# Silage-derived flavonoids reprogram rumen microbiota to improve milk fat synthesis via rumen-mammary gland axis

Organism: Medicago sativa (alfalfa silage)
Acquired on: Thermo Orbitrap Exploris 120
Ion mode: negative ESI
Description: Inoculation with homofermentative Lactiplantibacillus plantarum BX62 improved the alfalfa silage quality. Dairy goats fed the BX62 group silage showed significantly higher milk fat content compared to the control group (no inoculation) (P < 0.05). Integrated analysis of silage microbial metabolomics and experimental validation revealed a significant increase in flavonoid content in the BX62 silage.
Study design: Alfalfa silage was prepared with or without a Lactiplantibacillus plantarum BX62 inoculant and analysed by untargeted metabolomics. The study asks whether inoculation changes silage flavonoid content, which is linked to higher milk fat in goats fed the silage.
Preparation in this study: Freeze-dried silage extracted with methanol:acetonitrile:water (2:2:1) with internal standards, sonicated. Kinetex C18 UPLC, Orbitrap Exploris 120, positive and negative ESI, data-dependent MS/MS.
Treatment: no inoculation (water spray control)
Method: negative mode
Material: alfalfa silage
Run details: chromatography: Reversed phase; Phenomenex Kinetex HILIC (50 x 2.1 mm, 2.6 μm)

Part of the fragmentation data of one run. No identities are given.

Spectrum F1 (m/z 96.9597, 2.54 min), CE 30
m/z  rel. int.
78.959  0.10
96.960  1.00

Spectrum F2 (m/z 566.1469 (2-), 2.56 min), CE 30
m/z  rel. int.
127.040  0.97
137.024  0.20
139.003  0.65
145.050  0.42
155.034  0.78
157.014  0.20
173.044  0.28
175.024  0.99
199.024  1.00
217.034  0.57
229.050  0.27
303.071  0.27
311.070  0.23
321.082  0.19
345.082  0.18
387.091  0.20
405.100  0.18
417.001  0.16
514.126  0.26
709.178  0.34
727.190  0.89
728.190  0.22

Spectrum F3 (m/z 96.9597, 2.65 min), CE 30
m/z  rel. int.
69.034  0.01
78.959  0.10
96.960  1.00

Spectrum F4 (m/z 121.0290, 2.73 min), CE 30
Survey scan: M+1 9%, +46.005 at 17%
m/z  rel. int.
121.006  0.01
121.029  1.00
121.052  0.01

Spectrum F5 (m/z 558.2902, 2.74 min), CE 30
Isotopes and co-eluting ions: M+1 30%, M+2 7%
m/z  rel. int.
130.087  0.27
172.097  1.00
173.101  0.04

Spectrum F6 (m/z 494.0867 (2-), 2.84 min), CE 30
m/z  rel. int.
113.024  0.12
157.014  0.03
175.023  0.03
175.040  0.05
193.034  0.04
193.050  0.04
285.039  1.00
286.042  0.16
287.044  0.02
351.055  0.08
397.058  0.04
406.063  0.03
494.086  0.04
509.076  0.12
510.080  0.02
527.089  0.07
703.133  0.09
704.135  0.03

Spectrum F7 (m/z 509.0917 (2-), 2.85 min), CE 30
m/z  rel. int.
113.024  0.18
120.012  0.02
121.029  0.03
134.037  0.03
157.014  0.03
165.055  0.03
175.024  0.04
175.040  0.06
193.034  0.04
193.050  0.10
194.054  0.03
300.026  0.22
301.031  0.04
315.050  1.00
316.053  0.15
329.065  0.07
351.055  0.09
412.063  0.06
421.067  0.05
473.069  0.02
527.089  0.08
703.133  0.07

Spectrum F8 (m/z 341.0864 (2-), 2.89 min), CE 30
m/z  rel. int.
75.008  0.06
85.029  0.12
87.009  0.04
113.024  0.05
129.019  0.04
134.037  0.04
135.030  0.04
149.024  0.04
152.011  0.11
164.047  0.14
179.055  1.00
180.059  0.04
193.051  0.04
205.033  0.05
223.063  0.36
282.089  0.05
296.070  0.15
296.573  0.07
314.042  0.07
329.065  0.18
330.069  0.06
341.086  0.09

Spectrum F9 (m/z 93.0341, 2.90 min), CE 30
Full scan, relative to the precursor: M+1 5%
m/z  rel. int.
93.034  1.00

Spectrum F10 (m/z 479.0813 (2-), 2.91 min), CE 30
m/z  rel. int.
113.024  0.16
145.029  0.09
157.014  0.02
163.040  0.05
175.024  0.03
193.033  0.06
269.044  0.11
285.039  1.00
286.043  0.13
351.055  0.11
397.058  0.03
406.061  0.03
479.079  0.04
509.076  0.10
527.087  0.10
673.122  0.05

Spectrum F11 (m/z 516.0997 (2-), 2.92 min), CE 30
m/z  rel. int.
113.024  0.16
157.014  0.03
175.024  0.03
175.040  0.06
193.034  0.06
193.051  0.05
299.019  0.06
314.042  0.20
315.048  0.08
329.065  1.00
330.069  0.16
351.056  0.10
419.070  0.02
428.075  0.03
509.076  0.17
510.078  0.03
516.098  0.03
527.090  0.08
703.133  0.11
704.136  0.03

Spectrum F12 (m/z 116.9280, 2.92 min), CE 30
m/z  rel. int.
73.029  0.13
99.008  0.01
99.925  0.04
116.928  1.00

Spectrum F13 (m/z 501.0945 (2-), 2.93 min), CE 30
m/z  rel. int.
113.024  0.17
134.037  0.02
157.013  0.04
175.023  0.03
175.039  0.06
193.034  0.06
193.050  0.05
284.031  0.25
285.037  0.08
299.055  1.00
300.058  0.15
329.065  0.03
351.056  0.10
413.071  0.02
509.076  0.17
510.078  0.03
527.090  0.08
703.133  0.10
704.137  0.03

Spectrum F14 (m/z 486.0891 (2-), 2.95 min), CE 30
m/z  rel. int.
113.024  0.13
157.014  0.03
175.024  0.03
175.040  0.03
193.034  0.05
193.051  0.03
269.044  1.00
270.048  0.15
351.056  0.08
509.076  0.16
510.080  0.03
527.091  0.07
703.133  0.11
704.137  0.03

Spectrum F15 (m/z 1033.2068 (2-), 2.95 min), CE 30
m/z  rel. int.
157.014  0.10
175.024  0.10
193.034  0.20
193.051  0.08
289.055  0.02
315.050  0.04
329.065  0.09
333.045  0.06
351.055  0.23
447.075  0.04
465.087  0.06
509.076  0.85
510.079  0.08
527.092  0.28
528.097  0.03
703.133  1.00
704.135  0.15
839.147  0.11
840.154  0.02
1033.205  0.52

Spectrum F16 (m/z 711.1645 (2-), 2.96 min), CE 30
m/z  rel. int.
165.055  0.12
175.040  0.06
178.026  0.04
193.034  0.05
193.052  0.27
195.065  0.10
203.082  0.05
245.092  0.12
299.018  0.03
314.042  0.13
315.048  0.07
329.065  1.00
330.069  0.14
351.057  0.11
509.076  0.24
516.099  0.23
516.600  0.13
527.091  0.10
623.150  0.05
703.133  0.34
704.136  0.07
1033.198  0.05

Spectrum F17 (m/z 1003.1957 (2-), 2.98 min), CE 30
m/z  rel. int.
157.013  0.11
175.024  0.11
193.035  0.23
193.051  0.09
285.039  0.03
289.055  0.03
299.055  0.08
333.045  0.08
351.055  0.27
393.066  0.03
447.076  0.05
465.087  0.07
509.076  0.94
510.080  0.09
527.092  0.29
528.095  0.03
673.122  0.06
703.133  1.00
704.136  0.15
809.138  0.11
973.185  0.03
1003.193  0.55

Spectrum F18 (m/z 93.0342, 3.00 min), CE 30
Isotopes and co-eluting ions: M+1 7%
m/z  rel. int.
93.034  1.00

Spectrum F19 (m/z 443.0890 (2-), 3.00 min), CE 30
m/z  rel. int.
99.008  0.09
113.024  0.14
149.024  0.04
164.047  0.13
175.024  0.05
179.071  0.03
190.026  0.03
205.050  0.10
208.037  0.04
223.060  0.39
224.064  0.04
299.018  0.10
300.024  0.02
314.042  0.30
315.048  0.09
329.065  1.00
330.069  0.15
333.045  0.07
351.055  0.05
557.112  0.02

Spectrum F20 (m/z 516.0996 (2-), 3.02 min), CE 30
m/z  rel. int.
113.024  0.16
157.013  0.03
175.024  0.03
175.040  0.06
191.055  0.08
193.031  0.05
193.054  0.04
299.018  0.06
314.042  0.19
315.049  0.07
329.065  1.00
330.068  0.15
351.055  0.10
353.087  0.03
428.076  0.04
465.086  0.02
509.075  0.16
510.077  0.03
516.101  0.04
527.090  0.08
703.134  0.12
704.131  0.02

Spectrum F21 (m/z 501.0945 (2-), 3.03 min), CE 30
m/z  rel. int.
113.024  0.32
145.029  0.12
157.014  0.06
163.039  0.07
175.023  0.08
193.032  0.12
284.031  0.20
285.038  0.07
299.021  0.05
299.055  1.00
300.059  0.14
314.042  0.18
315.048  0.08
329.065  0.92
330.069  0.14
351.055  0.23
501.092  0.06
509.076  0.33
510.082  0.06
527.089  0.17
673.124  0.09
703.133  0.11

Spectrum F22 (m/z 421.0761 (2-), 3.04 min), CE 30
m/z  rel. int.
99.008  0.13
113.024  0.11
135.045  0.04
149.024  0.04
164.047  0.13
165.055  0.08
166.059  0.04
179.034  0.15
193.053  0.05
205.050  0.07
208.037  0.05
223.060  0.29
224.064  0.06
285.039  1.00
286.043  0.14
300.026  0.05
314.042  0.04
315.050  0.15
329.065  0.12
333.046  0.05
351.055  0.06
443.060  0.05

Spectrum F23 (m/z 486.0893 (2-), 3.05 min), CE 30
m/z  rel. int.
113.024  0.13
157.014  0.03
175.024  0.03
175.040  0.03
193.031  0.05
193.051  0.03
269.044  1.00
270.048  0.14
284.031  0.02
299.054  0.10
351.056  0.08
509.076  0.18
510.079  0.03
527.091  0.07
703.132  0.12
704.138  0.03

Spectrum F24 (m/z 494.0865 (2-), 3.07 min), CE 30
m/z  rel. int.
113.024  0.18
157.013  0.03
163.039  0.03
175.024  0.03
175.040  0.05
193.030  0.05
193.054  0.04
284.031  0.03
285.039  1.00
286.043  0.13
299.055  0.08
300.026  0.03
314.041  0.03
315.050  0.16
329.065  0.09
351.055  0.09
397.058  0.03
406.063  0.04
494.085  0.05
509.076  0.15
527.088  0.09
703.134  0.09

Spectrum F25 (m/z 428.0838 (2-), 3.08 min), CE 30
m/z  rel. int.
99.008  0.22
113.024  0.27
134.037  0.18
149.024  0.04
149.060  0.05
164.047  0.15
175.023  0.08
175.039  0.09
193.051  0.41
205.050  0.09
223.060  0.34
284.032  0.34
285.037  0.08
299.018  0.09
299.055  0.91
300.060  0.13
314.042  0.33
315.048  0.10
329.065  1.00
330.069  0.17
333.045  0.13
351.055  0.09

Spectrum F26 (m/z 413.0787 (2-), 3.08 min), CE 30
m/z  rel. int.
96.960  0.02
99.008  0.09
113.024  0.11
149.024  0.05
164.047  0.13
175.024  0.03
179.071  0.02
190.027  0.03
205.050  0.09
208.037  0.04
223.060  0.32
224.064  0.03
269.044  1.00
270.048  0.14
284.031  0.04
285.039  0.11
299.055  0.05
311.057  0.02
333.044  0.05
351.055  0.05
427.065  0.03
447.091  0.02

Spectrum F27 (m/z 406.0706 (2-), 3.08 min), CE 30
m/z  rel. int.
99.008  0.09
113.024  0.11
134.036  0.10
165.055  0.05
175.039  0.09
193.050  0.31
195.066  0.04
239.127  0.05
251.128  0.07
271.155  0.06
281.139  0.03
284.032  0.05
285.039  1.00
286.042  0.14
299.055  0.11
300.024  0.04
301.033  0.05
315.051  0.04
333.045  0.05
351.055  0.05
387.165  0.05
443.060  0.04

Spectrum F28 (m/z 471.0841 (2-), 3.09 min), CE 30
m/z  rel. int.
99.009  0.03
113.024  0.14
145.029  0.06
157.013  0.02
163.039  0.05
175.024  0.03
193.034  0.06
269.044  1.00
270.048  0.14
351.055  0.09
509.076  0.14
510.079  0.03
527.087  0.08
673.123  0.08
674.125  0.02

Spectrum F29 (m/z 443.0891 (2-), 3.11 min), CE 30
m/z  rel. int.
99.009  0.09
113.024  0.13
149.024  0.03
157.014  0.02
164.047  0.13
175.024  0.05
179.071  0.02
190.026  0.03
193.034  0.02
205.050  0.10
208.037  0.03
223.060  0.38
224.064  0.03
299.019  0.07
314.042  0.25
315.048  0.09
329.065  1.00
330.069  0.17
333.045  0.07
351.056  0.05
557.108  0.03

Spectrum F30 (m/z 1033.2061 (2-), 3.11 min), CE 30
m/z  rel. int.
157.014  0.10
175.024  0.08
193.034  0.19
193.051  0.08
289.054  0.03
315.050  0.04
329.065  0.07
333.045  0.07
351.055  0.23
447.076  0.03
465.087  0.06
509.076  0.80
510.079  0.08
527.092  0.25
528.097  0.03
703.133  1.00
704.135  0.15
839.148  0.11
840.157  0.02
1033.205  0.53

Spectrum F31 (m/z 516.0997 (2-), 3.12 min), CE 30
m/z  rel. int.
113.024  0.16
157.014  0.02
175.024  0.03
175.040  0.06
193.034  0.05
193.050  0.05
299.018  0.05
314.042  0.18
315.049  0.07
329.065  1.00
330.069  0.16
351.056  0.10
353.086  0.03
428.076  0.04
509.076  0.18
510.079  0.03
516.099  0.04
527.091  0.09
703.133  0.11
704.136  0.04

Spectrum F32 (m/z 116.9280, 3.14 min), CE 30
m/z  rel. int.
73.029  0.11
74.025  0.01
99.008  0.01
99.925  0.03
116.928  1.00

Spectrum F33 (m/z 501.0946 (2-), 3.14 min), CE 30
m/z  rel. int.
113.024  0.23
145.029  0.05
157.014  0.05
163.039  0.03
175.023  0.04
175.040  0.05
193.032  0.08
193.051  0.04
284.031  0.21
285.038  0.06
299.022  0.03
299.055  1.00
300.058  0.15
314.042  0.08
329.065  0.42
330.069  0.06
351.056  0.15
509.076  0.23
510.078  0.04
527.090  0.11
673.121  0.04
703.135  0.11

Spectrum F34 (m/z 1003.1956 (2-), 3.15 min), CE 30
m/z  rel. int.
157.014  0.13
163.039  0.04
175.024  0.12
193.034  0.27
193.050  0.05
289.055  0.03
299.055  0.06
333.045  0.08
351.055  0.29
447.076  0.04
465.087  0.08
509.076  1.00
510.080  0.09
527.090  0.31
528.094  0.03
673.123  0.35
674.126  0.05
703.133  0.88
704.136  0.14
809.138  0.09
839.146  0.05
1003.195  0.62

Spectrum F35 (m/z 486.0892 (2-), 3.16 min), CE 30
m/z  rel. int.
113.024  0.16
145.029  0.03
157.013  0.03
175.023  0.04
175.040  0.03
193.034  0.06
193.051  0.03
269.044  1.00
270.048  0.13
284.031  0.05
299.055  0.22
300.058  0.03
351.056  0.09
509.076  0.19
510.079  0.04
527.089  0.08
703.133  0.10
704.137  0.03

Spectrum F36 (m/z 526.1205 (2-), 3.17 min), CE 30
m/z  rel. int.
113.024  0.31
134.037  0.18
149.060  0.05
150.032  0.20
157.013  0.05
165.055  0.45
166.058  0.03
175.024  0.12
175.040  0.03
180.042  0.04
193.050  0.71
195.065  0.14
289.055  0.04
299.018  0.07
314.042  0.27
315.048  0.07
329.065  1.00
330.069  0.16
333.045  0.28
341.101  0.12
351.055  0.13
369.082  0.05

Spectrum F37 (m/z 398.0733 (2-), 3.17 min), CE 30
m/z  rel. int.
85.029  0.04
96.960  0.02
99.008  0.08
113.024  0.11
134.037  0.13
149.060  0.04
160.016  0.03
175.024  0.03
175.040  0.11
178.027  0.03
193.050  0.37
194.053  0.03
269.044  1.00
270.048  0.15
284.032  0.04
285.039  0.16
333.045  0.06
351.055  0.03
427.065  0.03
447.090  0.02
527.102  0.02

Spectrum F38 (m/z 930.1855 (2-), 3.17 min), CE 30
m/z  rel. int.
157.013  0.17
165.055  0.11
175.024  0.23
193.035  0.13
193.051  1.00
223.060  0.13
269.045  0.10
299.055  0.12
329.065  0.47
333.045  0.48
351.055  0.34
509.076  0.89
510.080  0.14
527.100  0.90
528.103  0.18
557.114  0.10
673.124  0.11
703.133  0.73
704.135  0.17
857.171  0.25
1003.193  0.45
1004.204  0.19

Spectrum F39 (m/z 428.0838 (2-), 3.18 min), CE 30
m/z  rel. int.
99.008  0.11
113.024  0.12
134.037  0.13
149.060  0.04
157.014  0.02
160.016  0.03
175.024  0.04
175.040  0.09
178.027  0.02
193.050  0.41
194.054  0.04
299.018  0.07
299.056  0.04
314.042  0.25
315.047  0.07
329.065  1.00
330.069  0.15
333.045  0.08
351.056  0.05
487.087  0.02
527.100  0.03

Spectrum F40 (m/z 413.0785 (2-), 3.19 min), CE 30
m/z  rel. int.
99.008  0.23
113.024  0.29
119.050  0.09
134.037  0.13
145.029  0.11
163.040  0.29
164.047  0.09
175.023  0.11
175.040  0.07
193.051  0.36
223.061  0.30
269.045  0.92
270.048  0.12
284.031  0.28
285.038  0.08
299.055  1.00
300.059  0.14
314.042  0.19
329.065  0.66
330.069  0.09
333.045  0.19
351.055  0.13

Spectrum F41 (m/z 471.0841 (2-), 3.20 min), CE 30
m/z  rel. int.
99.008  0.03
113.024  0.13
145.029  0.06
157.014  0.02
163.039  0.05
175.024  0.03
193.034  0.06
269.044  1.00
270.048  0.14
351.055  0.08
509.077  0.13
510.078  0.03
527.086  0.07
673.123  0.08
674.126  0.03

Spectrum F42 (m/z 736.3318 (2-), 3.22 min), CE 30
m/z  rel. int.
157.061  0.03
191.054  0.03
205.071  0.03
233.065  0.04
286.103  0.04
293.087  0.02
320.091  0.27
321.094  0.03
371.092  0.04
640.300  0.03
706.320  1.00
706.821  0.68
707.323  0.19
957.499  0.05
1101.541  0.08
1102.538  0.04
1119.553  0.46
1120.558  0.24
1121.559  0.05
1413.654  0.15
1414.650  0.11
1415.642  0.02

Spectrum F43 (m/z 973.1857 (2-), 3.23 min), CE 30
m/z  rel. int.
157.014  0.11
163.039  0.03
175.024  0.11
193.034  0.25
193.051  0.06
269.044  0.09
289.055  0.03
333.045  0.08
351.055  0.28
447.076  0.04
465.087  0.07
509.076  1.00
510.079  0.09
527.091  0.33
528.096  0.03
673.123  0.22
674.127  0.03
703.133  0.93
704.136  0.13
779.128  0.07
809.139  0.03
973.184  0.62

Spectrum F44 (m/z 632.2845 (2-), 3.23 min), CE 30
m/z  rel. int.
143.034  0.02
161.045  0.02
163.060  0.02
205.071  0.03
299.055  0.08
469.223  0.03
623.281  0.03
623.779  0.02
632.284  1.00
763.423  0.06
764.428  0.02
781.434  0.06
782.434  0.02
863.444  0.03
877.450  0.04
878.463  0.02
895.466  0.07
896.470  0.04
913.468  0.02
939.455  0.10
940.462  0.04
1039.507  0.03

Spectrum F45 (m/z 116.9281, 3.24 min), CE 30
m/z  rel. int.
73.029  0.14
74.025  0.01
99.008  0.02
99.925  0.03
116.928  1.00

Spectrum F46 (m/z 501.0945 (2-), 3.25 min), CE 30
m/z  rel. int.
113.024  0.24
145.029  0.12
157.014  0.05
163.039  0.07
175.024  0.06
193.033  0.11
194.021  0.06
284.031  0.11
285.035  0.04
299.019  0.04
299.055  0.55
300.058  0.07
314.042  0.20
315.048  0.09
329.065  1.00
330.068  0.16
351.055  0.18
428.075  0.05
509.076  0.25
527.088  0.14
673.124  0.09
703.132  0.06

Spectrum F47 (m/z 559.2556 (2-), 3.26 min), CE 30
m/z  rel. int.
119.034  0.01
131.034  0.01
161.045  0.01
221.065  0.01
269.045  0.01
417.104  0.01
469.224  0.01
478.228  0.01
559.256  1.00
763.423  0.04
764.426  0.01
781.434  0.06
782.436  0.02
863.441  0.03
864.442  0.01
877.458  0.02
878.462  0.01
895.466  0.05
896.473  0.03
913.475  0.01
939.456  0.07
940.459  0.03

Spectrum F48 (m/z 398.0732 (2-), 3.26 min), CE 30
m/z  rel. int.
85.029  0.05
99.008  0.10
113.024  0.12
134.037  0.13
149.060  0.03
163.039  0.04
175.024  0.03
175.040  0.06
178.027  0.02
193.050  0.32
194.054  0.05
269.044  1.00
270.048  0.23
271.050  0.04
284.031  0.03
285.038  0.04
299.055  0.10
300.058  0.03
333.045  0.06
351.056  0.04
427.065  0.03
527.103  0.02

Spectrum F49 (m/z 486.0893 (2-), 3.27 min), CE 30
m/z  rel. int.
113.024  0.27
145.029  0.11
157.013  0.05
163.039  0.05
175.024  0.06
193.033  0.11
269.044  0.98
270.048  0.13
284.032  0.20
285.038  0.06
299.055  1.00
300.059  0.14
333.044  0.03
351.056  0.20
413.070  0.04
465.089  0.03
509.076  0.30
510.079  0.05
527.088  0.16
673.121  0.09
703.133  0.12
704.140  0.03

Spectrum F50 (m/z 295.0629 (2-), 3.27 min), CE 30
m/z  rel. int.
71.014  0.13
81.034  0.48
96.960  0.34
99.045  0.07
101.024  0.27
130.087  0.07
142.087  0.07
223.042  0.95
223.544  0.19
227.035  0.06
232.134  0.06
251.082  0.08
255.029  0.14
259.132  0.06
277.144  0.07
284.031  0.98
285.039  1.00
286.042  0.12
447.092  0.47
448.094  0.10
489.102  0.50
490.104  0.10

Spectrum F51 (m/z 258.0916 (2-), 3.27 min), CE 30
m/z  rel. int.
59.014  1.00
71.014  0.07
75.008  0.15
85.029  0.13
87.008  0.09
99.008  0.06
113.024  0.22
133.058  0.43
133.559  0.06
171.105  0.06
187.112  0.06
195.138  0.23
207.102  0.30
213.149  0.10
215.082  0.09
221.118  0.06
239.128  0.14
249.060  0.23
258.090  0.15
267.071  0.28
457.170  0.31
458.174  0.06

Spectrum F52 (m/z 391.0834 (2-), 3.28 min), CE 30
m/z  rel. int.
85.029  0.26
99.008  0.24
101.024  0.08
113.024  0.11
119.050  0.08
129.019  0.12
134.037  0.32
145.029  0.16
160.016  0.08
162.022  0.20
163.039  0.20
175.039  0.32
193.050  0.61
245.120  0.08
268.037  0.11
269.044  1.00
270.048  0.14
285.039  0.11
299.055  0.24
303.060  0.20
431.096  0.31
513.103  0.09

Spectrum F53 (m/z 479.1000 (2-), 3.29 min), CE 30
m/z  rel. int.
113.024  0.24
145.029  0.11
175.040  0.22
193.052  0.16
268.037  0.08
269.044  1.00
270.048  0.12
285.040  0.16
299.055  0.16
351.055  0.12
382.070  0.22
382.572  0.06
391.077  0.23
391.578  0.07
406.081  0.07
431.096  0.38
432.100  0.07
461.106  0.08
479.098  0.39
513.107  0.28
514.108  0.06
689.154  0.10

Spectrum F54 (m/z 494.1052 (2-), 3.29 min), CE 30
m/z  rel. int.
113.024  0.32
134.036  0.08
145.029  0.08
157.014  0.08
175.040  0.38
193.052  0.22
269.045  0.40
284.031  0.15
285.039  0.19
299.055  1.00
300.058  0.14
329.066  0.09
351.055  0.16
397.076  0.31
397.578  0.09
406.081  0.38
406.584  0.17
446.083  0.09
461.107  0.44
494.105  0.53
513.108  0.22
813.172  0.10

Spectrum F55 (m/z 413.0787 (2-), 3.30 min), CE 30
m/z  rel. int.
96.960  1.00
98.956  0.29
99.008  0.14
113.024  0.16
119.050  0.16
145.029  0.15
163.040  0.40
175.023  0.06
193.051  0.09
256.996  0.30
257.999  0.23
258.993  0.21
269.044  0.07
284.032  0.08
299.017  0.07
299.055  0.32
314.042  0.26
315.047  0.08
329.065  0.96
330.069  0.13
333.045  0.10
351.056  0.08

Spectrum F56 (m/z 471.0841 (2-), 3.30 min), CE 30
m/z  rel. int.
99.009  0.03
113.024  0.13
145.029  0.07
157.014  0.03
163.039  0.05
175.024  0.03
193.035  0.06
269.044  1.00
270.048  0.14
351.055  0.09
509.076  0.15
510.080  0.03
527.087  0.07
673.122  0.09
674.127  0.03

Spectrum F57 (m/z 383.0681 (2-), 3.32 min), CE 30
m/z  rel. int.
85.029  0.03
99.008  0.06
113.024  0.09
119.050  0.12
145.029  0.09
163.040  0.35
164.043  0.03
175.024  0.03
269.044  1.00
270.048  0.14
285.040  0.02
333.045  0.06
351.055  0.05
497.092  0.03

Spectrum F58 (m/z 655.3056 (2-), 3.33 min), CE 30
m/z  rel. int.
139.071  0.05
149.045  0.05
161.045  0.05
205.072  0.04
301.034  0.04
559.275  0.06
624.787  0.05
625.294  1.00
625.795  0.65
626.300  0.14
939.497  0.06
957.504  0.30
958.504  0.14
1071.533  0.04
1089.548  0.13
1090.543  0.06
1119.551  0.06
1249.580  0.07
1250.600  0.08
1251.596  0.96
1252.599  0.62
1253.600  0.15

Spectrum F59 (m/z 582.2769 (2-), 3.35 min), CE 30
m/z  rel. int.
122.840  0.05
122.952  0.03
131.035  0.05
152.011  0.10
163.059  0.02
165.055  0.11
195.066  0.08
205.071  0.04
357.130  0.02
385.129  0.03
386.131  0.03
387.142  0.03
399.091  0.14
417.101  0.09
486.245  0.03
552.267  0.15
552.767  0.09
973.497  0.13
974.496  0.07
1105.539  1.00
1106.542  0.57
1107.544  0.12

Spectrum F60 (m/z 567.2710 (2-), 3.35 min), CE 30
m/z  rel. int.
119.035  0.05
119.506  0.05
131.034  0.12
143.035  0.07
163.061  0.07
193.050  0.05
205.071  0.11
537.261  0.08
537.762  0.05
567.276  0.22
631.383  0.07
649.394  0.07
763.429  0.08
764.426  0.06
807.413  0.09
808.413  0.08
943.487  0.14
953.472  0.08
954.472  0.09
1075.528  1.00
1076.531  0.47
1077.531  0.11

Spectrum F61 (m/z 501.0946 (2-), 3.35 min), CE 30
m/z  rel. int.
113.024  0.23
145.029  0.12
152.011  0.15
157.014  0.04
163.039  0.08
175.024  0.05
193.034  0.09
284.031  0.04
299.017  0.06
299.055  0.15
314.042  0.22
315.048  0.09
329.065  1.00
330.069  0.16
351.055  0.14
399.092  0.13
428.075  0.04
509.076  0.19
510.079  0.03
527.087  0.10
673.122  0.08
779.419  0.05

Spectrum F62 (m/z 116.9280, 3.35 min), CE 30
m/z  rel. int.
73.029  0.14
74.025  0.01
99.008  0.02
99.925  0.04
116.928  1.00

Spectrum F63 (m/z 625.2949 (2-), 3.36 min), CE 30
m/z  rel. int.
131.034  0.07
137.024  0.03
143.034  0.04
157.013  0.02
161.045  0.07
163.060  0.04
165.055  0.02
205.071  0.06
283.023  0.02
285.038  0.02
299.055  0.02
544.268  0.02
616.289  0.03
625.295  1.00
925.479  0.02
957.502  0.15
958.505  0.07
1071.535  0.12
1072.535  0.07
1089.543  0.37
1090.548  0.23
1091.544  0.05
